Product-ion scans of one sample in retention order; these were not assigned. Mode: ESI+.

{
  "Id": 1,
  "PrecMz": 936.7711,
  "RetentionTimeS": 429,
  "mass": [121.1012, 133.0879, 147.0787, 273.1537, 315.1783, 337.1078, 459.2777, 507.1714, 682.1053, 756.5959],
  "abundance": [82, 78, 93, 78, 85, 89, 82, 85, 89, 100]
}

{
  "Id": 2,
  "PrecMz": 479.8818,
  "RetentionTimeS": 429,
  "mass": [177.1112, 370.7480, 468.8433, 469.3434, 469.8444, 471.3206, 471.8303, 472.3263, 477.3562, 477.8594],
  "abundance": [14, 19, 63, 61, 18, 100, 37, 29, 54, 46]
}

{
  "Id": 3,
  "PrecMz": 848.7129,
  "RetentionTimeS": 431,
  "mass": [84.9750, 109.0624, 124.0797, 133.0806, 204.8895, 379.9865, 388.2400, 802.9299, 808.0057, 831.6028],
  "abundance": [41, 43, 38, 45, 43, 40, 52, 40, 71, 100]
}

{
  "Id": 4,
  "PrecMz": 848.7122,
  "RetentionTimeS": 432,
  "mass": [144.0752, 177.1126, 221.1365, 329.3071, 635.3822, 739.7960, 831.6015, 832.6165, 833.6168, 846.5455],
  "abundance": [23, 31, 30, 38, 28, 25, 100, 33, 27, 33]
}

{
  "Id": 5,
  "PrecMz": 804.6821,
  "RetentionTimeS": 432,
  "mass": [133.0861, 149.0602, 177.1102, 291.2109, 293.1730, 393.9138, 412.1830, 618.3966, 766.3787, 787.5794],
  "abundance": [100, 41, 47, 40, 40, 45, 41, 48, 50, 69]
}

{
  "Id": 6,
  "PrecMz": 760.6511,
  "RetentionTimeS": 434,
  "mass": [117.0906, 133.0869, 199.1302, 221.1424, 329.3031, 337.1077, 339.7083, 491.5847, 743.5505, 744.5556],
  "abundance": [34, 49, 28, 40, 50, 52, 28, 26, 100, 41]
}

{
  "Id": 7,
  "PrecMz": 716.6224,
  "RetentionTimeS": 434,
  "mass": [133.0869, 212.1330, 221.1381, 265.1684, 283.2571, 285.2773, 329.3081, 394.9839, 503.3052, 699.5267],
  "abundance": [46, 23, 31, 24, 22, 22, 22, 22, 25, 100]
}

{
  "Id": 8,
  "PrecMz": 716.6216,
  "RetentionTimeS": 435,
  "mass": [133.0841, 173.1551, 221.1409, 254.1599, 329.3039, 337.1026, 503.3098, 699.5239, 700.5289, 701.5135],
  "abundance": [23, 20, 25, 19, 20, 27, 22, 100, 58, 20]
}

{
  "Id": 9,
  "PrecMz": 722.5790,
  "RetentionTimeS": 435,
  "mass": [102.0644, 146.0941, 162.1228, 176.1428, 179.0043, 337.1077, 351.2160, 365.1319, 386.0334, 719.4305],
  "abundance": [79, 68, 71, 71, 71, 100, 71, 71, 74, 71]
}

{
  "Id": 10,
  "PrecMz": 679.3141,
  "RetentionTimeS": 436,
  "mass": [155.1017, 157.0990, 177.1121, 243.1461, 337.1051, 338.1072, 365.1338, 366.1371, 548.5420, 677.4828],
  "abundance": [6, 6, 6, 10, 72, 34, 100, 35, 6, 51]
}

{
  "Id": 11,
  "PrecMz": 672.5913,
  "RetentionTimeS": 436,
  "mass": [117.0900, 131.0702, 133.0867, 177.1107, 197.2260, 285.2737, 459.2744, 460.2878, 655.5019, 656.4993],
  "abundance": [23, 20, 26, 29, 19, 55, 19, 20, 100, 32]
}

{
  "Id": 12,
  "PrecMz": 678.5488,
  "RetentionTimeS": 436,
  "mass": [175.1310, 337.1046, 338.1064, 339.1017, 343.9728, 353.2724, 365.1342, 366.1372, 395.2726, 471.2346],
  "abundance": [5, 54, 13, 9, 6, 5, 100, 34, 6, 6]
}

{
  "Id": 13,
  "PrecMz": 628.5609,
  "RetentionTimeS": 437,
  "mass": [102.0685, 241.2475, 243.1493, 285.2784, 329.3039, 330.3264, 371.2303, 415.2514, 611.4721, 612.4735],
  "abundance": [16, 18, 16, 31, 38, 20, 16, 18, 100, 58]
}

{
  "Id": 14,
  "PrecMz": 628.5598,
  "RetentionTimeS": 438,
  "mass": [124.0819, 133.0866, 134.0881, 177.1110, 263.2002, 285.2773, 329.3003, 415.2529, 611.4687, 612.4792],
  "abundance": [15, 25, 16, 22, 16, 28, 17, 22, 100, 37]
}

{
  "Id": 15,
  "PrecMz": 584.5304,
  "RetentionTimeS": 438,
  "mass": [133.0886, 177.1091, 221.1404, 285.2751, 309.1849, 371.2216, 523.4160, 567.4486, 568.4569, 569.4556],
  "abundance": [22, 23, 14, 20, 14, 22, 14, 100, 26, 13]
}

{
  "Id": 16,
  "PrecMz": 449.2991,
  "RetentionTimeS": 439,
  "mass": [148.9049, 149.0166, 155.0671, 189.0371, 347.3070, 365.1313, 369.2964, 370.3058, 371.2988, 433.2020],
  "abundance": [9, 8, 7, 8, 7, 11, 100, 15, 6, 5]
}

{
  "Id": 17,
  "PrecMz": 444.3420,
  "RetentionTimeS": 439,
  "mass": [119.0857, 139.0694, 190.1021, 204.0081, 299.1979, 303.0554, 306.1577, 347.3123, 348.3156, 442.2867],
  "abundance": [14, 8, 10, 9, 9, 8, 10, 100, 25, 9]
}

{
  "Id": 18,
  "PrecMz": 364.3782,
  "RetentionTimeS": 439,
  "mass": [177.0714, 179.0921, 203.0738, 204.0790, 205.0773, 232.0774, 233.0771, 250.0839, 251.0895, 317.1969],
  "abundance": [22, 17, 28, 38, 25, 100, 25, 70, 33, 16]
}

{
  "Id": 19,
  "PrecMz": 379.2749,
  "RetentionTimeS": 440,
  "mass": [105.0321, 177.0688, 178.0766, 203.0746, 204.0797, 232.0743, 233.0839, 250.0858, 251.0895, 317.1583],
  "abundance": [11, 11, 7, 13, 43, 27, 8, 100, 30, 8]
}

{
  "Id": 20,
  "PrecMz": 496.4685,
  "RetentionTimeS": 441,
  "mass": [113.0730, 133.0846, 172.1729, 177.1129, 266.1439, 283.1759, 301.2134, 347.3035, 479.3949, 480.3995],
  "abundance": [10, 16, 10, 19, 10, 13, 10, 10, 100, 23]
}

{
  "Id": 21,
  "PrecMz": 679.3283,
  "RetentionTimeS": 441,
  "mass": [102.0665, 115.0756, 175.1336, 337.1065, 338.1103, 365.1359, 366.1382, 367.1451, 377.4444, 410.8561],
  "abundance": [4, 4, 4, 45, 10, 100, 22, 5, 4, 4]
}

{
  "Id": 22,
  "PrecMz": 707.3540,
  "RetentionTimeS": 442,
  "mass": [168.1038, 181.1229, 203.1458, 262.1723, 326.2341, 334.9393, 365.1357, 366.1389, 367.1380, 434.7258],
  "abundance": [8, 8, 8, 8, 8, 8, 100, 25, 19, 10]
}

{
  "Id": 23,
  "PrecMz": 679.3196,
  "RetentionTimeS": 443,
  "mass": [156.1088, 185.7845, 210.1165, 219.0932, 226.8210, 337.1061, 338.1061, 365.1363, 366.1403, 425.2594],
  "abundance": [4, 5, 4, 4, 4, 48, 17, 100, 29, 4]
}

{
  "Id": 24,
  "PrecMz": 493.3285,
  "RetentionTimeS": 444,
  "mass": [246.8061, 290.9328, 374.1719, 413.3214, 414.3267, 415.3318, 424.1858, 430.3424, 449.1670, 477.3575],
  "abundance": [8, 8, 8, 100, 26, 14, 10, 8, 9, 9]
}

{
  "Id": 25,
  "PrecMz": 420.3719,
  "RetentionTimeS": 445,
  "mass": [127.1114, 171.1375, 172.1430, 177.0942, 196.0169, 294.1296, 328.0899, 337.0996, 338.1199, 341.7970],
  "abundance": [4, 100, 16, 4, 5, 5, 4, 11, 10, 5]
}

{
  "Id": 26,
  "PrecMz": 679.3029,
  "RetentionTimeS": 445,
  "mass": [215.7860, 337.1054, 338.1064, 365.1362, 366.1380],
  "abundance": [3, 54, 18, 100, 29]
}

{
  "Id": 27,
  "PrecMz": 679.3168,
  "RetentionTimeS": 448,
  "mass": [133.0847, 236.1197, 245.1597, 337.1056, 338.1071, 339.1074, 365.1359, 366.1403, 367.1528, 480.4778],
  "abundance": [4, 4, 4, 44, 14, 4, 100, 26, 5, 4]
}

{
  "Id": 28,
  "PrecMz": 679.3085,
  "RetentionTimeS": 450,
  "mass": [134.0854, 155.1341, 285.6833, 337.1050, 338.1077, 365.1354, 366.1395, 367.1474, 457.3516, 571.2896],
  "abundance": [4, 4, 5, 56, 16, 100, 49, 7, 6, 5]
}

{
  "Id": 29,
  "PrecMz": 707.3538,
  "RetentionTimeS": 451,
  "mass": [115.0863, 117.0919, 118.0984, 175.1283, 250.8271, 365.1338, 366.1432, 367.1427, 415.3463, 555.3019],
  "abundance": [6, 12, 7, 6, 7, 100, 14, 12, 7, 7]
}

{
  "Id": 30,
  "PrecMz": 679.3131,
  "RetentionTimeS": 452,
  "mass": [117.0925, 147.1126, 215.1440, 244.1644, 337.1037, 337.1701, 338.1062, 365.1359, 366.1383, 524.8402],
  "abundance": [5, 5, 4, 5, 59, 5, 18, 100, 39, 5]
}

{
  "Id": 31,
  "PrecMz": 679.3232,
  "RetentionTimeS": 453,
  "mass": [146.0991, 269.7208, 284.2567, 336.8927, 337.1030, 338.1088, 365.1352, 366.1422, 367.1374, 481.8603],
  "abundance": [4, 4, 4, 4, 46, 12, 100, 30, 8, 5]
}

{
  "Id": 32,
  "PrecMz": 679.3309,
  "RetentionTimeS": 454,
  "mass": [117.0944, 189.0482, 333.9249, 337.1045, 338.1089, 339.1042, 365.1358, 366.1389, 367.1450, 372.9808],
  "abundance": [4, 4, 4, 60, 11, 5, 100, 23, 5, 4]
}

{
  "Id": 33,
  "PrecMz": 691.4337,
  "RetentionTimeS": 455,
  "mass": [131.0703, 133.0851, 195.1465, 208.9164, 221.1508, 353.0707, 392.2741, 571.4172, 572.4247, 611.4447],
  "abundance": [19, 19, 19, 18, 22, 19, 19, 100, 39, 20]
}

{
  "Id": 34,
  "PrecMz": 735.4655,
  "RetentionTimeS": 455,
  "mass": [175.1350, 179.0284, 190.1229, 203.1344, 294.2523, 397.2359, 412.0137, 427.5052, 615.4438, 616.4487],
  "abundance": [22, 24, 29, 24, 37, 23, 27, 23, 100, 28]
}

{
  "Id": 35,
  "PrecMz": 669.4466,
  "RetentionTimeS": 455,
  "mass": [117.0893, 175.1284, 177.1100, 186.1180, 202.9163, 265.1721, 331.2523, 347.0293, 589.4283, 590.4296],
  "abundance": [14, 9, 11, 19, 9, 10, 10, 9, 100, 30]
}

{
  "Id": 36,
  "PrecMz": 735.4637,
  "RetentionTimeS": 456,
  "mass": [177.1119, 178.1091, 195.0633, 337.1027, 391.2925, 429.1390, 615.4406, 616.4412, 617.4373, 635.4648],
  "abundance": [23, 18, 17, 17, 21, 14, 100, 42, 14, 15]
}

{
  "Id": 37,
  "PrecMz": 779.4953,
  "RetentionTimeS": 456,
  "mass": [121.1034, 177.1180, 243.1526, 315.6729, 397.1862, 615.4421, 659.4638, 660.4689, 661.4819, 679.4876],
  "abundance": [39, 42, 47, 44, 40, 50, 100, 69, 39, 42]
}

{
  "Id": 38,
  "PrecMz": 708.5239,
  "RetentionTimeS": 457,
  "mass": [166.1246, 199.1303, 263.7878, 294.7916, 348.8876, 365.1369, 366.1373, 548.5612, 628.5006, 629.5004],
  "abundance": [7, 8, 8, 8, 8, 100, 46, 8, 47, 17]
}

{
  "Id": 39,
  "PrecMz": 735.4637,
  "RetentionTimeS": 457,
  "mass": [175.1337, 233.1703, 309.1328, 337.1080, 524.6763, 615.4442, 616.4429, 634.4498, 635.4525, 656.5076],
  "abundance": [21, 16, 16, 21, 16, 100, 23, 28, 23, 15]
}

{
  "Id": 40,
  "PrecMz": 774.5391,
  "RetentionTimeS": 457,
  "mass": [116.9882, 253.2197, 279.1442, 659.4784, 673.5335, 674.5365, 677.4807, 678.4834, 679.4879, 771.5237],
  "abundance": [5, 5, 5, 9, 6, 7, 100, 31, 17, 7]
}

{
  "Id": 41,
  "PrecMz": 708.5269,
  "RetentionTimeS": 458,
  "mass": [157.1191, 265.1675, 297.1930, 303.1941, 365.1376, 366.1372, 456.2747, 628.4987, 629.5020, 633.4548],
  "abundance": [7, 12, 8, 8, 100, 17, 8, 42, 22, 11]
}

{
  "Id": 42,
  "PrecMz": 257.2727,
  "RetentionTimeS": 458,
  "mass": [97.1011, 101.0586, 103.0750, 105.0351, 109.1001, 117.0910, 125.0946, 163.0747, 181.1591, 237.2196],
  "abundance": [38, 61, 100, 50, 51, 57, 37, 86, 40, 54]
}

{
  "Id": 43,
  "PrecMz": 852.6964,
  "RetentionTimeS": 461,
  "mass": [125.0584, 279.0942, 321.9280, 451.9610, 505.3462, 510.1761, 583.1841, 807.9976, 848.6569, 850.0427],
  "abundance": [59, 54, 66, 51, 56, 54, 54, 56, 100, 83]
}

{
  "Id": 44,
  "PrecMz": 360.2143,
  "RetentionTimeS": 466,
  "mass": [93.0680, 105.0338, 106.0376, 163.0758, 164.0773, 165.0475, 165.0770, 256.0117, 321.2181, 358.3660],
  "abundance": [4, 33, 3, 100, 11, 4, 3, 4, 4, 4]
}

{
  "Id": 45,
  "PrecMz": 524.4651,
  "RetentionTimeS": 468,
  "mass": [133.0860, 177.9076, 213.1742, 251.1610, 284.1797, 287.1909, 310.8378, 406.7479, 479.3918, 480.3979],
  "abundance": [24, 22, 23, 26, 26, 23, 26, 24, 100, 30]
}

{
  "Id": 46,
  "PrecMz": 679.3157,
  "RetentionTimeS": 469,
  "mass": [221.1383, 225.1116, 337.1046, 338.1078, 339.1185, 347.0111, 365.1360, 366.1376, 367.1434, 420.6635],
  "abundance": [4, 4, 65, 12, 4, 4, 100, 40, 9, 4]
}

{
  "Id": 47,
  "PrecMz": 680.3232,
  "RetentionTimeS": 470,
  "mass": [186.1235, 245.8607, 265.1651, 337.1042, 338.1108, 365.1348, 366.1386, 367.1380, 377.0314, 379.9132],
  "abundance": [5, 4, 5, 59, 10, 100, 21, 5, 5, 5]
}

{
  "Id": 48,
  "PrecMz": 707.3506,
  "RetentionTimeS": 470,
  "mass": [202.1156, 215.1557, 254.1317, 322.1887, 337.1089, 350.3153, 365.1348, 366.1368, 482.9827, 503.3326],
  "abundance": [10, 12, 13, 12, 10, 11, 100, 35, 11, 12]
}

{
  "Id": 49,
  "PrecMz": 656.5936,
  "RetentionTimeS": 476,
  "mass": [116.0824, 177.1103, 221.1383, 265.1658, 272.1884, 284.2700, 337.1047, 338.1067, 639.5043, 640.5071],
  "abundance": [24, 33, 61, 36, 25, 25, 42, 34, 100, 68]
}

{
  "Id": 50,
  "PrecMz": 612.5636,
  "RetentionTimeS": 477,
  "mass": [133.0869, 177.1153, 265.1600, 309.2714, 313.3152, 337.1115, 357.3390, 371.2267, 595.4774, 596.4800],
  "abundance": [17, 45, 20, 13, 17, 19, 16, 15, 100, 48]
}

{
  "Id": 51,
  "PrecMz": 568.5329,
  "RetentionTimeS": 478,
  "mass": [133.0834, 134.0923, 177.1133, 265.1642, 313.3218, 327.2015, 357.3395, 551.4507, 552.4507, 553.4506],
  "abundance": [16, 14, 30, 30, 19, 54, 21, 91, 100, 25]
}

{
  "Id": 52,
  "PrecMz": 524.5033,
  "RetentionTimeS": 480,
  "mass": [133.0855, 134.0854, 177.1123, 270.2795, 283.1735, 313.3082, 443.3189, 507.4266, 508.4286, 509.4275],
  "abundance": [9, 9, 15, 8, 33, 18, 12, 100, 36, 15]
}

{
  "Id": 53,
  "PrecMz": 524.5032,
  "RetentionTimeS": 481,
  "mass": [133.0889, 177.1137, 239.1480, 283.1767, 284.1765, 357.3330, 507.4257, 508.4286, 510.4279, 522.5977],
  "abundance": [18, 24, 18, 22, 13, 13, 100, 39, 12, 15]
}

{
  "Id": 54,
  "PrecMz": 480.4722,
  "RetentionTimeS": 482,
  "mass": [133.0870, 177.1118, 221.1406, 239.1485, 313.3096, 357.3542, 435.3606, 463.3986, 464.4017, 465.4072],
  "abundance": [18, 12, 12, 27, 10, 10, 11, 100, 34, 16]
}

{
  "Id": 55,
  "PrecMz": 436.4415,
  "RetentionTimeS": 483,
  "mass": [133.0874, 151.0988, 155.1812, 177.1119, 183.1489, 195.1215, 313.3137, 419.3738, 420.3775, 421.3773],
  "abundance": [28, 11, 12, 13, 9, 56, 17, 100, 42, 12]
}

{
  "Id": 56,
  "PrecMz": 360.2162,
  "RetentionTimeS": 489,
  "mass": [91.0534, 105.0337, 117.0700, 128.9528, 163.0755, 164.0792, 217.1552, 247.2094, 273.1375, 297.9408],
  "abundance": [4, 32, 4, 4, 100, 17, 3, 4, 3, 4]
}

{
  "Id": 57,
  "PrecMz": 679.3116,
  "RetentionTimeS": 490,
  "mass": [175.1338, 212.1362, 271.1989, 337.1043, 338.1090, 365.1352, 366.1380, 367.1393, 388.7852, 523.3338],
  "abundance": [4, 4, 4, 53, 15, 100, 20, 8, 4, 3]
}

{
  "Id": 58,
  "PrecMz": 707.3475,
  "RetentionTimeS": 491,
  "mass": [177.1122, 329.2129, 337.1027, 350.0288, 365.1348, 365.7206, 366.1375, 572.3309, 606.8911, 705.3825],
  "abundance": [7, 7, 13, 7, 100, 6, 49, 6, 7, 21]
}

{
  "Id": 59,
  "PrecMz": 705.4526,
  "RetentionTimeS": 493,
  "mass": [165.0526, 338.1236, 365.1336, 366.1387, 390.2329, 405.2933, 417.4234, 585.4369, 585.5153, 586.4404],
  "abundance": [7, 8, 100, 33, 7, 11, 8, 14, 8, 10]
}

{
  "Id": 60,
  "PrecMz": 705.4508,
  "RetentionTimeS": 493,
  "mass": [163.0753, 166.0837, 192.1033, 220.0244, 283.2586, 365.1364, 366.1409, 585.4340, 586.4381, 587.4412],
  "abundance": [8, 8, 8, 8, 8, 100, 25, 30, 14, 9]
}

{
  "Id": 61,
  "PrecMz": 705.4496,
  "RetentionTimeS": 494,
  "mass": [206.1354, 265.0990, 287.1438, 365.1372, 366.1373, 541.4143, 585.4377, 586.4407, 607.9302, 655.4262],
  "abundance": [7, 10, 13, 100, 21, 8, 41, 30, 7, 7]
}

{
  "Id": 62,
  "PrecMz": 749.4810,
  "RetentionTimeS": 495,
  "mass": [237.1414, 365.1293, 486.8491, 516.0678, 629.4634, 630.4637, 631.4719, 648.4723, 649.4733, 669.5140],
  "abundance": [25, 35, 25, 24, 100, 55, 30, 44, 25, 26]
}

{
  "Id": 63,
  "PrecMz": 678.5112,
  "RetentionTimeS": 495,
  "mass": [195.1467, 221.1397, 337.1035, 338.1068, 365.1365, 366.1405, 367.1363, 598.4904, 599.4922, 603.4475],
  "abundance": [4, 4, 51, 20, 100, 14, 10, 17, 7, 7]
}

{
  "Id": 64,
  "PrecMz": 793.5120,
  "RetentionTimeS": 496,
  "mass": [161.1169, 309.2097, 365.1331, 421.2793, 673.4877, 674.4863, 675.5033, 692.4988, 693.5012, 698.4355],
  "abundance": [20, 20, 22, 24, 100, 24, 31, 56, 25, 22]
}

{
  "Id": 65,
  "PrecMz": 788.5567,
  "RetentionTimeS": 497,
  "mass": [200.1080, 322.2315, 337.1068, 533.8934, 673.4918, 674.4883, 691.4969, 692.4967, 693.4912, 705.3853],
  "abundance": [9, 10, 14, 10, 12, 10, 100, 27, 11, 10]
}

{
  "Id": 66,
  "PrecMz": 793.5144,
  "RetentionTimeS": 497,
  "mass": [184.8940, 204.1673, 361.7236, 433.0981, 673.3372, 673.4850, 674.4857, 674.5355, 692.5038, 693.5013],
  "abundance": [19, 23, 21, 18, 18, 100, 55, 23, 22, 30]
}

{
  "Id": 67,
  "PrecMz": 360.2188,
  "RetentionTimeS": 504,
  "mass": [105.0330, 106.0355, 162.9899, 163.0757, 164.0786, 165.0832, 192.9418, 205.1258, 319.2011],
  "abundance": [56, 11, 4, 100, 24, 4, 5, 5, 4]
}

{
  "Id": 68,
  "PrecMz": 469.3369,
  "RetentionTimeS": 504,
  "mass": [158.9712, 166.0835, 199.1274, 215.9495, 232.9314, 252.1069, 309.1885, 383.2648, 465.3141, 467.7792],
  "abundance": [96, 84, 100, 80, 84, 80, 80, 84, 80, 96]
}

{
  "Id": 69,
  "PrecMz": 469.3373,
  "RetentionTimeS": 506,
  "mass": [96.0882, 101.1146, 141.1098, 156.1138, 171.0269, 177.1048, 214.9661, 283.1782, 345.2316, 356.1297],
  "abundance": [73, 92, 100, 92, 73, 73, 73, 77, 77, 77]
}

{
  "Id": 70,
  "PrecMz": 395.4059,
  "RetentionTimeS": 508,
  "mass": [131.0863, 133.0997, 134.1097, 147.1147, 149.0208, 159.1176, 173.1287, 185.1373, 255.2077, 393.2938],
  "abundance": [87, 63, 64, 96, 67, 99, 63, 57, 100, 100]
}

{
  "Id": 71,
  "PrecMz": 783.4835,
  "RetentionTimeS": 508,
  "mass": [135.1142, 233.1774, 306.3075, 337.1053, 338.1084, 448.2151, 449.8036, 469.2911, 470.2937, 783.4764],
  "abundance": [4, 6, 6, 71, 20, 5, 4, 100, 24, 4]
}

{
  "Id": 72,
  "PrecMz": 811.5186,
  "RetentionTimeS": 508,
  "mass": [175.1336, 227.1265, 365.1359, 366.1356, 437.3747, 469.2893, 470.2928, 537.4966, 657.4173, 807.6076],
  "abundance": [7, 7, 100, 24, 7, 66, 35, 7, 7, 7]
}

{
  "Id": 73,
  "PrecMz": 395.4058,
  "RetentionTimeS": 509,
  "mass": [117.0709, 119.0835, 121.0976, 145.0990, 146.0999, 159.1190, 241.1931, 283.2416, 301.2848, 329.3207],
  "abundance": [62, 88, 47, 100, 53, 53, 49, 47, 47, 42]
}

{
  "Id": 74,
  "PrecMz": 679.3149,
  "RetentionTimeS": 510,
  "mass": [256.8266, 271.0645, 303.8868, 337.1053, 338.1070, 338.1419, 339.0987, 365.1359, 366.1369, 367.1408],
  "abundance": [3, 5, 4, 45, 12, 4, 3, 100, 16, 8]
}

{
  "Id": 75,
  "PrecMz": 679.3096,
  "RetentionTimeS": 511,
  "mass": [243.0876, 310.2771, 327.7516, 335.1833, 337.1049, 338.1079, 365.1354, 366.1389, 367.1427, 675.9611],
  "abundance": [5, 3, 4, 4, 42, 15, 100, 20, 4, 3]
}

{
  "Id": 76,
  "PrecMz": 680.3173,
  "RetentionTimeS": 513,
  "mass": [133.1017, 263.0421, 265.1651, 337.1042, 338.1067, 339.1170, 365.1371, 366.1407, 367.1492, 368.1425],
  "abundance": [5, 4, 5, 74, 14, 8, 100, 35, 8, 5]
}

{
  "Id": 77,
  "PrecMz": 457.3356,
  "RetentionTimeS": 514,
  "mass": [141.1168, 171.1101, 309.9478, 336.3162, 338.0980, 434.0698, 451.4666, 455.1885, 455.2345, 455.3255],
  "abundance": [83, 69, 76, 66, 66, 45, 72, 90, 79, 100]
}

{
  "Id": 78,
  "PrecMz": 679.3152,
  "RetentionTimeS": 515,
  "mass": [337.1048, 338.1068, 339.1096, 365.1357, 366.1393, 367.1383, 677.5999],
  "abundance": [45, 9, 4, 100, 27, 9, 3]
}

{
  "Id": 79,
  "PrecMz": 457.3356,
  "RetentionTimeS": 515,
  "mass": [141.1141, 153.9697, 161.1244, 175.0205, 216.9617, 237.9655, 347.1783, 348.2007, 423.3507, 455.1875],
  "abundance": [78, 44, 39, 41, 44, 50, 96, 43, 41, 100]
}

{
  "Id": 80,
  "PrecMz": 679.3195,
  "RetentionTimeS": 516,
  "mass": [141.1121, 175.1375, 235.1215, 270.2205, 337.1057, 337.1699, 338.1069, 365.1345, 366.1375, 428.0603],
  "abundance": [10, 5, 4, 5, 45, 4, 18, 100, 48, 4]
}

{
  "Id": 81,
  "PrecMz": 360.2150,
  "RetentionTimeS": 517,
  "mass": [105.0329, 106.0360, 107.9638, 158.9662, 163.0752, 164.0798, 166.0785, 267.0464, 344.1942, 344.3123],
  "abundance": [38, 13, 4, 4, 100, 7, 4, 4, 5, 4]
}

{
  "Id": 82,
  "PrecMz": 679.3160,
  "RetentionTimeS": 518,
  "mass": [137.0091, 226.7942, 243.1712, 283.2620, 285.8614, 337.1039, 338.1083, 365.1367, 366.1422, 367.1384],
  "abundance": [4, 4, 4, 5, 4, 55, 16, 100, 18, 4]
}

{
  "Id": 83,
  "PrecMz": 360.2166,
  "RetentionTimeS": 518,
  "mass": [105.0333, 163.0758, 164.0765],
  "abundance": [22, 100, 13]
}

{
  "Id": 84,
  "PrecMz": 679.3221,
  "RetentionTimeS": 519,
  "mass": [110.1032, 117.0721, 129.9867, 141.1198, 337.1042, 338.1058, 339.1100, 365.1358, 366.1377, 367.1429],
  "abundance": [5, 4, 4, 4, 45, 20, 9, 100, 38, 6]
}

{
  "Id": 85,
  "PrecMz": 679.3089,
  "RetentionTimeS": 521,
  "mass": [337.0023, 337.1059, 338.1089, 339.1062, 364.8655, 365.1347, 366.1386, 367.1420, 439.2024, 677.4698],
  "abundance": [6, 36, 7, 6, 5, 100, 14, 8, 4, 5]
}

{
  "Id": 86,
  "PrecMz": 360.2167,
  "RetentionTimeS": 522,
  "mass": [105.0321, 106.0335, 107.9647, 163.0754, 164.0792, 165.0816, 191.1207, 207.1242, 214.9632, 217.0468],
  "abundance": [23, 12, 3, 100, 21, 6, 3, 3, 4, 4]
}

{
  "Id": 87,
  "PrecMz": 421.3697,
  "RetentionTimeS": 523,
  "mass": [149.0627, 171.1376, 216.9266, 218.9167, 254.1316, 337.1085, 365.1388, 366.1425, 412.9101, 419.2737],
  "abundance": [22, 21, 23, 27, 30, 100, 34, 21, 21, 22]
}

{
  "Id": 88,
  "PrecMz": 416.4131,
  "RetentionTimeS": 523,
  "mass": [145.1229, 163.1303, 219.2110, 237.2199, 245.1533, 281.0508, 281.2469, 282.2489, 313.2118, 399.3491],
  "abundance": [20, 11, 16, 8, 6, 6, 100, 24, 7, 12]
}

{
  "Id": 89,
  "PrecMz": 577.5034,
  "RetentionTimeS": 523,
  "mass": [117.0914, 261.1110, 262.1102, 337.1046, 366.1291, 568.9277, 569.4353, 569.9346, 571.4086, 571.9150],
  "abundance": [20, 55, 32, 70, 24, 100, 46, 40, 21, 35]
}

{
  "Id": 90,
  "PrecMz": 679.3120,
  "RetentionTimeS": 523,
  "mass": [150.0694, 233.1762, 322.8992, 337.1057, 338.1071, 365.1356, 366.1385, 367.1418, 544.5309, 675.8314],
  "abundance": [4, 4, 4, 73, 18, 100, 34, 9, 4, 4]
}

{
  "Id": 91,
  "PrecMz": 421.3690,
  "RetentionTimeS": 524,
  "mass": [107.9710, 149.0222, 167.1385, 284.2568, 334.0086, 336.7687, 337.1054, 357.9107, 365.1452, 405.3671],
  "abundance": [26, 30, 28, 30, 27, 31, 100, 23, 32, 27]
}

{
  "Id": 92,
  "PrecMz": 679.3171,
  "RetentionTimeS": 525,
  "mass": [117.0894, 337.1053, 338.1055, 365.1354, 366.1382, 367.1382, 419.2374],
  "abundance": [3, 54, 17, 100, 20, 5, 3]
}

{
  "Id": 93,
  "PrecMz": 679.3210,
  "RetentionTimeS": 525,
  "mass": [297.2755, 337.1051, 338.1069, 365.1357, 366.1400, 367.1434],
  "abundance": [3, 31, 8, 100, 20, 4]
}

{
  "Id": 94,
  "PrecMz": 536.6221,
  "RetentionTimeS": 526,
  "mass": [105.0694, 116.1061, 249.9210, 257.8283, 264.2690, 265.2788, 284.2915, 298.9439, 337.0941, 429.9594],
  "abundance": [32, 31, 34, 37, 32, 40, 100, 34, 37, 40]
}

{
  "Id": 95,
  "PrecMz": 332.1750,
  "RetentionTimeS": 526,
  "mass": [105.0328, 106.0341, 148.9973, 149.0594, 150.0627, 175.0602, 184.8949, 209.1178, 242.8862, 268.8922],
  "abundance": [26, 5, 6, 100, 16, 5, 4, 6, 6, 5]
}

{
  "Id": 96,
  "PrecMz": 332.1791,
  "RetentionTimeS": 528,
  "mass": [105.0335, 107.9648, 149.0594, 149.0992, 150.0632, 239.1911, 265.9625, 295.1946],
  "abundance": [20, 3, 100, 3, 14, 3, 4, 3]
}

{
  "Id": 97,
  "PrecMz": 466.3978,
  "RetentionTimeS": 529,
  "mass": [105.0325, 141.1595, 149.0586, 163.0727, 164.0758, 269.2488, 270.2499, 283.2641, 284.2651, 286.2762],
  "abundance": [25, 7, 74, 19, 12, 33, 6, 100, 35, 8]
}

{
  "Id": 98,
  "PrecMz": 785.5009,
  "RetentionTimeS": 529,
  "mass": [337.1053, 338.1063, 339.1107, 365.1369, 366.1347, 471.3082, 472.3095, 473.3183, 783.5760, 783.6450],
  "abundance": [68, 34, 10, 29, 7, 100, 22, 10, 11, 9]
}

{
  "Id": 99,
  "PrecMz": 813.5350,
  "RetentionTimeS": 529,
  "mass": [310.9571, 337.0993, 365.1342, 366.1368, 367.1328, 471.3050, 472.3141, 473.3146, 474.3248, 549.9036],
  "abundance": [5, 4, 100, 18, 6, 42, 40, 7, 5, 5]
}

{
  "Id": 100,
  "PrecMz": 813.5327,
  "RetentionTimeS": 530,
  "mass": [145.1227, 175.1365, 337.1039, 339.2327, 365.1364, 366.1409, 419.7181, 471.3049, 472.3087, 811.5859],
  "abundance": [8, 7, 13, 8, 100, 30, 8, 45, 24, 7]
}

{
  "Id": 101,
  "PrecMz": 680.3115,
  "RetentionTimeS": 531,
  "mass": [337.1053, 338.1069, 339.1098, 365.1355, 366.1389, 367.1445, 551.3266],
  "abundance": [44, 14, 4, 100, 23, 4, 3]
}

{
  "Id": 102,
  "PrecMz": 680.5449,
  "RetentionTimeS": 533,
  "mass": [261.1073, 337.1054, 338.1069, 365.1354, 366.1411, 383.1446, 439.2033, 495.2734, 663.4507, 664.4568],
  "abundance": [6, 67, 17, 100, 25, 7, 10, 6, 26, 15]
}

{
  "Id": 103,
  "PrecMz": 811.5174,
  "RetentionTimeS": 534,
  "mass": [192.1279, 195.1438, 197.9788, 337.1024, 338.1088, 365.1341, 429.8353, 497.3214, 498.3297, 673.7241],
  "abundance": [9, 11, 10, 37, 21, 8, 8, 100, 38, 8]
}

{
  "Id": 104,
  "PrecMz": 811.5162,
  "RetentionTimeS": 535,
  "mass": [107.0843, 225.2188, 332.8574, 337.1054, 338.1101, 497.3227, 498.3223, 499.3278, 728.2039, 809.7675],
  "abundance": [8, 8, 9, 51, 24, 100, 20, 13, 8, 8]
}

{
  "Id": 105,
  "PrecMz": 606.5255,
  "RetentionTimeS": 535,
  "mass": [115.1158, 173.1552, 231.1929, 233.1747, 267.1581, 365.1374, 366.1350, 597.9585, 598.4571, 600.9301],
  "abundance": [31, 42, 42, 42, 39, 59, 100, 74, 63, 42]
}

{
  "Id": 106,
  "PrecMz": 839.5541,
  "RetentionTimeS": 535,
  "mass": [174.1588, 243.0993, 344.2237, 365.1356, 366.1373, 367.1428, 497.3276, 498.3191, 499.3317, 524.8445],
  "abundance": [9, 9, 9, 100, 19, 12, 45, 23, 9, 9]
}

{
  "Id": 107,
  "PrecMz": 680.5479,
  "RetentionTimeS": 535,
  "mass": [337.1039, 338.1056, 365.1345, 366.1371, 383.1397, 384.1443, 439.2023, 440.2090, 663.4550, 664.4512],
  "abundance": [74, 27, 100, 32, 15, 9, 19, 8, 28, 22]
}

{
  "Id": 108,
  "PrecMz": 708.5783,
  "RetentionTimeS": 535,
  "mass": [327.0789, 365.1364, 366.1375, 367.1353, 383.1361, 439.2002, 495.2651, 663.4460, 664.4547, 706.6144],
  "abundance": [11, 100, 41, 14, 9, 21, 13, 25, 17, 7]
}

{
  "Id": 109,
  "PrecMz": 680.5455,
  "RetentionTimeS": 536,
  "mass": [327.0797, 337.1036, 338.1060, 365.1361, 366.1372, 367.1414, 383.1397, 439.2029, 663.4547, 664.4587],
  "abundance": [12, 41, 7, 100, 18, 7, 23, 12, 28, 16]
}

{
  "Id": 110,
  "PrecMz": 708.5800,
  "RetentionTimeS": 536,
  "mass": [269.2411, 327.0813, 365.1371, 366.1391, 383.1422, 439.2011, 440.2003, 495.2645, 663.4509, 664.4600],
  "abundance": [9, 16, 100, 30, 16, 28, 10, 22, 29, 14]
}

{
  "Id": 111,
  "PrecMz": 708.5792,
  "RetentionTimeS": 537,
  "mass": [327.0753, 365.1354, 366.1386, 367.1403, 383.1361, 439.2016, 495.2618, 663.4556, 664.4553, 665.4650],
  "abundance": [9, 100, 25, 12, 10, 23, 14, 34, 23, 6]
}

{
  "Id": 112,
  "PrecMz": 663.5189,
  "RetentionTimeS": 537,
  "mass": [327.0767, 328.0812, 340.9412, 383.1410, 384.1575, 439.2027, 495.2655, 551.3318, 607.3847, 608.4017],
  "abundance": [100, 38, 34, 78, 38, 81, 42, 34, 74, 33]
}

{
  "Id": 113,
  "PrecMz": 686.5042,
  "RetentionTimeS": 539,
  "mass": [107.9668, 177.1154, 187.1122, 277.2142, 337.1144, 339.1043, 462.9970, 665.4510, 666.4569, 686.4972],
  "abundance": [49, 67, 42, 40, 51, 42, 54, 44, 58, 100]
}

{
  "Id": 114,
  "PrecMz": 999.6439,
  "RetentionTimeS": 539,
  "mass": [260.9537, 269.9299, 272.8648, 291.9548, 337.1036, 338.1089, 403.2865, 685.4298, 686.4326, 959.6870],
  "abundance": [7, 7, 7, 7, 100, 15, 7, 19, 8, 7]
}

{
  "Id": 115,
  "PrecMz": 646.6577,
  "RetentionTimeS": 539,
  "mass": [137.8576, 224.1698, 255.2360, 269.2541, 283.2607, 311.2922, 337.1024, 365.1286, 441.2883, 610.3935],
  "abundance": [9, 10, 13, 9, 37, 12, 100, 12, 10, 9]
}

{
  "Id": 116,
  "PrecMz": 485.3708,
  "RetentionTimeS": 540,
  "mass": [137.0440, 141.1131, 142.1154, 175.0127, 175.0364, 192.9419, 221.0962, 265.9753, 387.0189, 428.7767],
  "abundance": [27, 100, 27, 27, 40, 31, 36, 30, 40, 30]
}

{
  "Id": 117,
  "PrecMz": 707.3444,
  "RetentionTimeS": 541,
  "mass": [141.1074, 327.0740, 365.1358, 366.1418, 383.1394, 439.2028, 495.2588, 496.2580, 663.4506, 664.4558],
  "abundance": [8, 16, 100, 27, 20, 11, 8, 11, 22, 14]
}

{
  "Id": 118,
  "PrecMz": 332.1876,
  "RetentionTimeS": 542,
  "mass": [105.0333, 107.9668, 149.0595, 149.1089, 150.0623, 159.1016, 184.8885, 186.0203, 197.9788, 265.2461],
  "abundance": [10, 4, 100, 3, 15, 3, 3, 4, 3, 4]
}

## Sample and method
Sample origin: Homo sapiens
MS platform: maXis
Preparation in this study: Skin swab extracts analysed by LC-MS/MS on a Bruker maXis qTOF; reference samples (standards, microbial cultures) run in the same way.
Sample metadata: material: skin swab
Title: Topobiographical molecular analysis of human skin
